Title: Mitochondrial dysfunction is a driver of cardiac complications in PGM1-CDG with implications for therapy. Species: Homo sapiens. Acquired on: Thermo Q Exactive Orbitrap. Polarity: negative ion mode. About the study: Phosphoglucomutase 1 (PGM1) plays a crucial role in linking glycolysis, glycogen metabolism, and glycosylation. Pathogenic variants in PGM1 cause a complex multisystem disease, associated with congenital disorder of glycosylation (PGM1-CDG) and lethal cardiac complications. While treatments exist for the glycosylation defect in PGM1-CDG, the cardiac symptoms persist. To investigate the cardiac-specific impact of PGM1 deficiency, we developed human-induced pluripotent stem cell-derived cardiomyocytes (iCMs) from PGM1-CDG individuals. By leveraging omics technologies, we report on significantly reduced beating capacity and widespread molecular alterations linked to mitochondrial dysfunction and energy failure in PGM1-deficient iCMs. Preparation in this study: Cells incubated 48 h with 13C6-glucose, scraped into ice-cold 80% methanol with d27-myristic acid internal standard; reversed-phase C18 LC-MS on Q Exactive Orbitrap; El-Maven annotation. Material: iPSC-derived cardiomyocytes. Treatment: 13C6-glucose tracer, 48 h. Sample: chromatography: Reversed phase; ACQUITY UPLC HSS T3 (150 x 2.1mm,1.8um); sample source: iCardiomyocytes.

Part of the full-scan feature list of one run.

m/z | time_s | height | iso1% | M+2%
268.103 | 89 | 1.5e6 | 19 | -
287.108 | 89 | 1.3e6 | - | -
290.118 | 89 | 1.1e6 | - | -
301.055 | 89 | 8.9e5 | - | -
381.100 | 89 | 8.8e5 | - | -
260.998 | 89 | 8.5e5 | - | -
259.074 | 89 | 6.2e5 | - | -
334.125 | 89 | 5.8e5 | - | -
334.137 | 89 | 5.5e5 | - | -
258.049 | 89 | 5.1e5 | - | -
130.051 | 90 | 1.6e7 | - | -
299.097 | 90 | 1.4e7 | 10 | 4
271.113 | 90 | 8.1e6 | 8 | -
118.051 | 90 | 6.9e6 | - | -
104.035 | 90 | 6.7e6 | - | -
114.020 | 90 | 5.3e6 | 5 | -
331.145 | 90 | 5.2e6 | 5 | -
316.116 | 90 | 4.8e6 | 11 | 5
319.126 | 90 | 4.2e6 | 10 | -
105.039 | 90 | 1.9e6 | - | -
388.148 | 90 | 1.8e6 | 15 | -
107.045 | 90 | 1.7e6 | - | -
391.158 | 90 | 1.6e6 | - | -
106.042 | 90 | 1.2e6 | - | -
242.080 | 90 | 1.1e6 | - | -
453.133 | 90 | 9.9e5 | - | -
111.020 | 90 | 9.7e5 | - | -
245.090 | 90 | 9.6e5 | - | -
95.025 | 90 | 8.6e5 | - | -
243.038 | 90 | 8.6e5 | - | -
263.099 | 90 | 8.1e5 | - | -
330.141 | 90 | 7.8e5 | - | -
328.135 | 90 | 7.5e5 | - | -
132.043 | 90 | 7.5e5 | - | -
134.056 | 90 | 5.5e5 | - | -
389.110 | 90 | 5.2e5 | - | -
270.110 | 90 | 5.2e5 | - | -
341.104 | 90 | 5.0e5 | - | -
127.051 | 90 | 1.5e7 | 6 | 3
214.049 | 90 | 7.5e6 | 9 | 6
402.164 | 90 | 4.1e6 | 16 | 8
259.101 | 90 | 4.0e6 | - | -
277.115 | 90 | 3.8e6 | 9 | -
173.053 | 90 | 3.5e6 | - | -
405.174 | 90 | 3.5e6 | 11 | -
217.058 | 90 | 3.4e6 | 4 | -
272.086 | 90 | 2.8e6 | 28 | 13
315.071 | 90 | 2.1e6 | 12 | -
467.149 | 90 | 2.1e6 | 18 | -
481.164 | 90 | 2.1e6 | 18 | -
483.122 | 90 | 8.7e5 | - | -
382.099 | 90 | 7.6e5 | - | -
348.152 | 90 | 6.9e5 | - | -
256.091 | 90 | 6.9e5 | - | -
395.116 | 90 | 6.8e5 | - | -
570.216 | 90 | 5.8e5 | - | -
274.124 | 90 | 5.2e5 | - | -
128.035 | 91 | 8.6e6 | 5 | 2
291.131 | 91 | 7.6e6 | 9 | 6
88.040 | 91 | 5.2e6 | 13 | -
310.114 | 91 | 3.8e6 | - | -
329.086 | 91 | 3.0e6 | 12 | 9
149.075 | 91 | 2.8e6 | - | -
298.102 | 91 | 2.7e6 | 11 | 53
90.047 | 91 | 2.1e6 | 11 | -
150.079 | 91 | 1.3e6 | - | -
205.090 | 91 | 1.0e6 | - | -
497.138 | 91 | 9.1e5 | 13 | -
276.120 | 91 | 8.8e5 | - | -
125.036 | 91 | 7.5e5 | - | -
101.072 | 91 | 6.1e5 | - | -
275.075 | 91 | 5.8e5 | - | -
154.062 | 91 | 8.2e6 | 6 | -
286.101 | 91 | 6.4e6 | 10 | -
181.072 | 91 | 3.1e6 | 5 | -
212.054 | 91 | 1.6e6 | - | -
124.007 | 91 | 1.4e6 | - | -
327.140 | 91 | 1.4e6 | 13 | -
264.120 | 91 | 1.1e6 | - | -
273.129 | 91 | 9.0e5 | - | -
244.090 | 91 | 8.7e5 | - | -
249.109 | 91 | 8.4e5 | - | -
108.013 | 91 | 6.0e5 | - | -
283.091 | 91 | 5.1e5 | - | -
212.075 | 92 | 1.2e7 | - | -
298.114 | 92 | 1.2e7 | 11 | 1
300.129 | 92 | 5.1e6 | 10 | -
304.134 | 92 | 2.7e6 | 5 | -
259.091 | 92 | 2.0e6 | - | -
200.054 | 92 | 1.6e6 | - | -
271.091 | 92 | 1.1e6 | - | -
302.075 | 92 | 1.1e6 | - | -
232.090 | 92 | 1.1e6 | - | -
375.153 | 92 | 5.9e5 | - | -
378.163 | 92 | 5.4e5 | - | -
116.047 | 93 | 9.7e5 | - | -
164.039 | 93 | 9.9e5 | - | -
472.207 | 93 | 6.3e5 | - | -
116.929 | 94 | 9.0e6 | - | -
413.170 | 94 | 1.7e6 | - | -
